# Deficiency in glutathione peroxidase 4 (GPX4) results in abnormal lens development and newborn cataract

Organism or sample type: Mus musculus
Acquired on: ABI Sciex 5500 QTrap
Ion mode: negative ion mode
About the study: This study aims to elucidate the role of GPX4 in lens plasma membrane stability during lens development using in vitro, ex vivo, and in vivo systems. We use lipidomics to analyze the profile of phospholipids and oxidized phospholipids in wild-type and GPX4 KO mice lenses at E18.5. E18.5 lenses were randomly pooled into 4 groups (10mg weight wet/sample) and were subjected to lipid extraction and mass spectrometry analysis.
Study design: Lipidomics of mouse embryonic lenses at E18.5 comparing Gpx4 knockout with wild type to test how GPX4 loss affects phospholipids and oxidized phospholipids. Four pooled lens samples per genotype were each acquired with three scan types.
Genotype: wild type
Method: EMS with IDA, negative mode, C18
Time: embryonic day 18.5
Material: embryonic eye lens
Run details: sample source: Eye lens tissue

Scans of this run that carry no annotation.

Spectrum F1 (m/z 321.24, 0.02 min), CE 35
m/z 302.32, 14 / 301.15, 20 / 300.36, 100 / 280.19, 15 / 260.31, 36 / 254.45, 16 / 240.70, 16 / 232.29, 18 / 216.23, 17 / 147.40, 59

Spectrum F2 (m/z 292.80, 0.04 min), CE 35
m/z 274.23, 100 / 252.47, 15 / 248.64, 7 / 242.64, 6 / 235.36, 6 / 232.37, 12 / 206.46, 5 / 192.45, 9 / 188.70, 6 / 180.15, 6

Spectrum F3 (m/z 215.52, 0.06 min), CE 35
m/z 215.50, 81 / 156.50, 100 / 155.41, 50

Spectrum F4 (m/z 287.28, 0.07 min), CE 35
m/z 266.07, 11 / 246.37, 13 / 240.69, 21 / 233.26, 47 / 232.30, 100 / 222.70, 12 / 182.23, 16 / 132.39, 80 / 116.28, 10 / 112.31, 51

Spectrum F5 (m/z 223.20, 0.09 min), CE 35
m/z 202.35, 90 / 194.36, 39 / 182.34, 100 / 159.16, 27 / 158.36, 36 / 154.36, 36 / 138.27, 22 / 134.48, 17 / 130.24, 41 / 116.30, 38

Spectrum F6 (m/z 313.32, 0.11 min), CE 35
m/z 313.31, 46 / 292.26, 78 / 272.36, 100 / 266.68, 33 / 252.23, 27 / 230.43, 35 / 208.33, 40 / 188.48, 25 / 184.22, 38 / 168.50, 31

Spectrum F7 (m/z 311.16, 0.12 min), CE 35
m/z 292.28, 22 / 290.56, 24 / 282.24, 6 / 274.27, 100 / 270.50, 13 / 266.32, 6 / 222.54, 6 / 202.41, 22 / 166.44, 6 / 136.03, 9

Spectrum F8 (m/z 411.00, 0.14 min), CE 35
m/z 390.38, 100 / 370.41, 79 / 350.49, 46 / 330.51, 51 / 322.49, 38 / 310.32, 31 / 306.50, 94 / 302.41, 47 / 286.40, 29 / 242.16, 28

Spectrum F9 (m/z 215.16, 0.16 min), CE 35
m/z 156.39, 100 / 155.34, 34 / 154.43, 21 / 154.03, 9

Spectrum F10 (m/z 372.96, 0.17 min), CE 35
m/z 354.28, 100 / 352.50, 69 / 332.48, 37 / 314.31, 17 / 312.45, 44 / 308.40, 15 / 268.24, 30 / 248.44, 59 / 228.32, 24 / 220.43, 13

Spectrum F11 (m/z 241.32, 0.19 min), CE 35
m/z 220.39, 67 / 196.44, 21 / 192.39, 40 / 180.51, 33 / 156.34, 34 / 150.33, 29 / 136.22, 28 / 132.37, 100 / 130.46, 31 / 116.38, 73

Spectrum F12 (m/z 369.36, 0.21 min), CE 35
m/z 369.31, 48 / 348.49, 85 / 328.44, 100 / 308.47, 71 / 288.48, 31 / 265.60, 41 / 264.54, 27 / 244.49, 30 / 204.33, 36 / 130.30, 24
